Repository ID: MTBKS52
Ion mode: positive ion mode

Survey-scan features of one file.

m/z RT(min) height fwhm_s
520.340 11.40 3.5e3 31
542.330 11.40 2.2e2 6
522.309 11.41 5.1e2 10
579.291 11.47 2.8e2 19
538.308 11.47 1.9e2 5
353.274 11.48 4.4e2 20
532.352 11.48 1.3e2 7
354.276 11.49 1.3e2 7
537.309 11.50 5.9e2 18
532.356 11.57 1.2e2 8
479.304 11.58 3.0e2 9
538.309 11.59 2.0e2 12
487.250 11.64 2.3e2 19
335.263 11.69 3.9e2 16
353.277 11.70 3.3e2 5
279.238 11.71 2.5e2 17
522.285 11.86 1.4e2 13
337.279 11.89 1.7e2 13
579.296 11.91 1.4e2 12
337.283 11.97 1.7e2 5
379.311 12.00 1.5e2 16
335.275 12.01 4.4e2 14
313.247 12.01 2.0e2 9
484.390 12.01 1.8e2 8
396.341 12.01 1.5e2 13
357.268 12.02 3.7e2 15
445.319 12.02 2.2e2 15
401.293 12.03 4.0e2 14
440.365 12.03 1.9e2 10
454.303 12.06 5.2e2 4
484.393 12.06 1.7e2 9
454.298 12.08 5.4e2 3
497.348 12.12 4.1e2 14
440.362 12.12 1.7e2 5
454.302 12.13 5.2e2 8
496.343 12.14 1.4e3 15
371.285 12.16 1.2e2 7
522.360 12.21 4.2e2 15
522.363 12.51 3.3e2 14
473.355 12.64 1.2e2 8
429.327 12.86 1.3e2 10
895.521 13.06 1.6e2 12
531.407 13.06 1.5e2 7
338.286 13.40 1.3e2 14
337.280 13.44 5.0e2 24
417.250 13.50 1.3e2 20
337.286 13.68 1.8e2 13
524.386 13.83 1.2e2 4
312.272 13.90 2.3e2 3
465.270 13.94 3.4e2 8
539.199 13.98 2.6e2 13
312.269 13.99 2.7e2 31
506.264 13.99 1.5e2 5
447.258 14.00 3.1e2 14
578.201 14.02 1.2e2 10
465.269 14.03 4.1e2 28
965.560 14.04 1.7e2 29
311.261 14.05 1.1e3 37
483.280 14.05 1.5e2 13
578.209 14.10 1.3e2 6
374.314 14.12 1.4e2 4
352.325 14.12 1.3e2 6
302.983 14.12 1.2e2 5
505.261 14.14 6.6e2 37
447.260 14.14 3.2e2 25
335.160 14.15 1.9e2 6
279.237 14.16 5.9e2 7
302.988 14.21 1.2e2 4
733.464 14.21 9.2e2 7
734.466 14.24 3.7e2 8
531.411 14.24 3.1e2 7
549.431 14.25 1.5e2 6
711.479 14.26 1.6e2 8
541.192 14.29 1.2e2 3
506.264 14.30 1.8e2 15
600.429 14.30 1.6e2 7
633.430 14.30 1.4e2 6
617.429 14.30 1.4e2 4
633.420 14.32 1.4e2 6
483.278 14.32 1.3e2 5
256.270 14.62 3.3e2 7
637.314 14.66 8.2e2 4
654.346 14.66 1.8e2 5
282.287 14.86 1.6e2 6
184.994 14.95 1.2e2 9
184.990 14.99 1.4e2 7
337.175 15.00 2.5e2 3
182.968 15.08 1.4e2 16
140.999 15.12 1.2e2 26
112.018 15.13 5.4e2 54
184.992 15.13 1.7e2 24
536.523 15.16 1.2e2 9
139.993 15.20 2.8e2 49
100.510 15.20 2.6e2 48
111.018 15.20 1.0e3 59
111.524 15.21 1.8e2 46
550.543 15.21 1.2e2 3
591.271 15.22 2.7e2 5
143.968 15.23 1.5e2 19
562.541 15.23 1.2e2 6
536.530 15.25 1.3e2 7
564.553 15.25 1.3e2 6
589.254 15.26 1.5e2 5
548.527 15.27 1.2e2 6
182.969 15.30 1.4e2 11
593.282 15.31 2.1e3 4
524.523 15.32 1.3e2 12
536.524 15.37 1.4e2 8
566.566 15.37 1.3e2 15
510.508 15.38 1.2e2 13
590.564 15.38 1.2e2 3
578.566 15.40 1.3e2 10
143.966 15.41 1.3e2 29
334.316 15.42 1.4e2 4
538.539 15.42 1.5e2 26
562.544 15.42 1.4e2 6
580.590 15.42 1.2e2 3
554.571 15.44 1.3e2 8
524.522 15.47 1.4e2 29
527.240 15.47 1.3e2 9
562.537 15.49 1.2e2 4
447.261 15.50 1.3e2 15
538.544 15.52 1.6e2 5
506.260 15.52 1.2e2 11
536.529 15.54 1.5e2 9
465.269 15.54 1.3e2 7
184.990 15.54 1.3e2 12
540.559 15.57 1.3e2 11
594.605 15.57 1.2e2 7
566.566 15.58 1.8e2 6
562.544 15.58 1.4e2 7
538.542 15.58 1.7e2 39
580.589 15.58 1.6e2 13
184.993 15.58 1.4e2 4
536.522 15.60 1.5e2 17
506.269 15.60 1.3e2 11
590.566 15.62 1.4e2 7
606.605 15.62 1.4e2 15
505.261 15.64 4.9e2 42
590.575 15.64 1.6e2 17
184.992 15.64 1.2e2 15
522.509 15.65 1.3e2 33
554.581 15.66 1.3e2 4
562.544 15.67 1.5e2 14
406.336 15.68 5.1e2 10
338.349 15.68 3.3e2 10
548.526 15.68 1.3e2 41
566.572 15.69 1.8e2 18
648.659 15.69 1.2e2 7
540.551 15.71 1.3e2 18
618.602 15.73 1.3e2 19
568.585 15.74 1.6e2 14
634.636 15.74 1.3e2 23
566.574 15.75 2.0e2 18
550.541 15.77 1.8e2 27
395.230 15.78 2.2e2 4
608.610 15.78 1.4e2 5
397.223 15.78 1.2e2 4
395.222 15.79 2.5e2 3
527.245 15.79 1.9e2 29
602.570 15.80 1.2e2 39
554.570 15.81 1.6e2 20
576.557 15.81 1.6e2 52
536.525 15.81 1.4e2 29
596.606 15.81 1.2e2 5
552.555 15.85 1.9e2 30
618.603 15.85 1.4e2 5
646.633 15.85 1.3e2 6
632.612 15.87 1.3e2 14
648.649 15.87 1.2e2 7
604.587 15.88 1.7e2 65
650.668 15.88 1.2e2 9
540.557 15.90 1.4e2 12
596.609 15.91 1.3e2 3
564.558 15.91 1.9e2 43
636.642 15.91 1.3e2 8
590.574 15.92 1.9e2 15
568.585 15.92 1.8e2 31
564.548 15.93 1.7e2 4
634.633 15.93 1.4e2 8
552.552 15.94 1.9e2 3
606.607 15.94 1.8e2 10
284.298 15.95 9.5e2 4
578.570 15.95 2.0e2 36
610.625 15.96 1.3e2 6
592.586 15.96 2.0e2 32
596.618 15.96 1.3e2 4
592.579 15.97 1.7e2 7
636.651 15.97 1.3e2 14
646.636 15.97 1.2e2 6
665.396 16.01 2.9e2 3
550.539 16.01 1.7e2 31
250.183 16.01 1.6e2 3
310.291 16.02 2.9e3 3
311.315 16.02 1.3e3 6
293.291 16.02 2.8e2 6
367.290 16.02 2.5e2 4
524.520 16.02 1.3e2 21
620.623 16.03 1.8e2 13
618.605 16.03 1.5e2 5
562.534 16.04 1.4e2 12
222.152 16.04 1.3e2 5
552.555 16.06 1.9e2 12
538.535 16.07 1.5e2 10
662.662 16.07 1.2e2 33
590.567 16.08 1.6e2 8
554.573 16.08 1.4e2 6
634.633 16.09 1.4e2 5
650.664 16.09 1.2e2 10
594.599 16.10 2.0e2 23
582.594 16.11 1.6e2 6
596.619 16.11 1.4e2 3
638.651 16.11 1.2e2 4
566.569 16.12 1.9e2 23
624.645 16.12 1.3e2 7
606.602 16.13 1.9e2 24
618.596 16.14 1.5e2 9
588.550 16.14 1.2e2 3
630.606 16.17 1.2e2 52
336.324 16.18 1.7e3 2
337.335 16.18 5.4e2 4
319.305 16.18 5.0e2 3
290.215 16.18 1.7e2 3
582.596 16.18 1.4e2 5
618.604 16.19 1.6e2 7
622.633 16.19 1.5e2 12
648.649 16.19 1.3e2 18
554.569 16.19 1.2e2 8
562.544 16.20 1.2e2 9
568.578 16.21 1.5e2 6
636.638 16.22 1.3e2 6
622.633 16.23 1.5e2 11
646.637 16.24 1.3e2 15
552.554 16.24 1.5e2 19
630.595 16.24 1.2e2 6
566.576 16.25 1.9e2 9
632.616 16.26 1.5e2 22
633.162 16.26 1.4e2 3
588.552 16.28 1.2e2 8
336.334 16.29 1.9e2 4
554.563 16.31 1.2e2 7
616.588 16.32 1.3e2 9
538.535 16.33 1.3e2 10
636.644 16.34 1.5e2 3
610.628 16.35 1.2e2 5
562.538 16.37 1.3e2 10
650.658 16.37 1.2e2 13
607.596 16.37 1.2e2 5
554.572 16.38 1.4e2 4
582.606 16.42 1.3e2 4
538.530 16.46 1.2e2 7
101.072 16.47 1.8e2 42
624.649 16.47 1.2e2 4
552.549 16.49 1.4e2 6
554.569 16.50 1.3e2 15
550.530 16.50 1.2e2 3
632.620 16.51 1.5e2 18
660.644 16.51 1.2e2 17
324.332 16.52 2.9e2 4
550.541 16.52 1.2e2 6
590.572 16.53 1.5e2 30
596.608 16.55 1.3e2 11
622.628 16.57 1.5e2 16
226.960 16.57 1.5e2 16
568.580 16.57 1.4e2 14
592.580 16.58 1.6e2 3
636.644 16.62 1.4e2 15
630.591 16.62 1.2e2 5
596.616 16.63 1.3e2 4
524.519 16.63 1.2e2 7
413.266 16.66 1.9e3 3
414.276 16.66 5.7e2 4
391.291 16.66 5.2e2 4
804.565 16.66 1.8e2 2
149.028 16.66 1.7e2 4
580.584 16.66 1.6e2 21
566.569 16.66 1.6e2 31
648.649 16.68 1.3e2 6
393.302 16.68 6.1e2 3
646.642 16.68 1.3e2 5
550.542 16.68 1.2e2 5
101.072 16.72 1.7e2 16
602.574 16.73 1.2e2 7
592.583 16.76 1.6e2 11
646.628 16.77 1.3e2 19
621.609 16.77 1.2e2 9
618.601 16.78 1.6e2 28
566.562 16.78 1.6e2 8
634.632 16.80 1.6e2 19
618.592 16.80 1.4e2 4
604.590 16.83 1.5e2 13
536.173 16.83 1.2e2 6
552.554 16.84 1.4e2 23
590.568 16.84 1.5e2 13
622.636 16.84 1.4e2 4
568.573 16.88 1.3e2 12
393.305 16.89 3.3e2 5
620.616 16.89 1.8e2 52
550.537 16.89 1.3e2 13
576.553 16.90 1.3e2 13
622.634 16.91 1.6e2 5
607.593 16.91 1.2e2 6
618.598 16.93 1.5e2 7
662.665 16.93 1.4e2 17
610.627 16.93 1.3e2 10
660.651 16.95 1.2e2 5
340.365 16.97 3.9e2 4
338.618 16.98 4.0e2 5
675.680 16.99 7.4e3 4
321.316 16.99 1.3e3 5
360.329 16.99 3.4e2 4
303.312 16.99 2.4e2 3
338.889 17.00 2.6e3 3
338.776 17.00 1.6e3 3
406.329 17.00 6.9e2 4
322.324 17.00 4.5e2 4
697.667 17.00 3.8e2 4
339.873 17.00 2.5e2 2
266.179 17.00 2.8e2 5
312.331 17.01 6.4e2 4
228.203 17.01 2.7e2 5
251.189 17.01 1.7e2 7
250.180 17.02 8.1e2 7
652.674 17.04 1.3e2 4
430.922 17.06 1.4e2 5
646.625 17.07 1.6e2 3
662.664 17.07 1.5e2 5
548.517 17.07 1.3e2 7
582.593 17.08 1.9e2 6
622.624 17.08 1.8e2 6
634.630 17.09 2.3e2 15
593.578 17.09 1.3e2 8
622.635 17.10 2.2e2 9
594.600 17.10 2.1e2 7
582.585 17.10 1.9e2 5
658.625 17.10 1.3e2 6
637.639 17.10 1.3e2 18
430.917 17.11 1.4e2 4
562.541 17.11 1.4e2 9
564.558 17.11 1.9e2 8
678.668 17.11 1.5e2 6
651.656 17.11 1.3e2 5
591.565 17.11 1.2e2 10
624.643 17.12 1.5e2 3
690.695 17.12 1.3e2 7
565.549 17.12 1.2e2 4
621.608 17.13 1.5e2 6
636.645 17.14 1.9e2 9
660.643 17.14 1.7e2 12
685.445 17.16 1.9e3 7
763.529 17.16 7.6e2 6
694.511 17.16 7.3e2 6
663.465 17.16 6.4e2 6
750.539 17.16 3.2e2 6
646.634 17.16 2.0e2 10
742.509 17.17 8.7e2 6
763.536 17.17 7.8e2 4
764.544 17.17 6.8e2 6
708.524 17.17 4.7e2 6
562.533 17.17 1.5e2 9
607.600 17.17 1.4e2 6
568.581 17.17 1.7e2 16
550.540 17.17 1.6e2 12
621.615 17.17 1.4e2 4
678.683 17.18 1.4e2 7
618.594 17.19 1.9e2 6
644.617 17.19 1.4e2 26
588.552 17.19 1.3e2 14
606.601 17.20 2.5e2 39
647.625 17.20 1.4e2 11
692.713 17.20 1.2e2 5
421.334 17.21 2.6e2 4
688.674 17.21 1.4e2 19
550.532 17.22 1.5e2 6
540.547 17.22 1.4e2 5
661.636 17.22 1.2e2 8
620.616 17.22 2.4e2 18
618.601 17.23 2.1e2 20
660.648 17.23 1.8e2 8
536.526 17.23 1.6e2 5
554.574 17.23 1.5e2 5
593.587 17.23 1.4e2 13
650.655 17.24 1.8e2 6
652.663 17.24 1.5e2 10
605.583 17.24 1.3e2 15
608.613 17.25 2.5e2 31
552.555 17.25 1.9e2 14
596.611 17.25 1.8e2 18
430.922 17.25 1.6e2 9
636.646 17.26 2.0e2 12
536.520 17.26 1.5e2 25
590.570 17.27 1.9e2 32
616.586 17.27 1.6e2 33
602.572 17.27 1.5e2 14
522.502 17.27 1.2e2 15
566.569 17.28 2.0e2 17
610.624 17.28 2.0e2 7
619.599 17.28 1.5e2 11
631.595 17.28 1.3e2 13
632.620 17.28 2.0e2 22
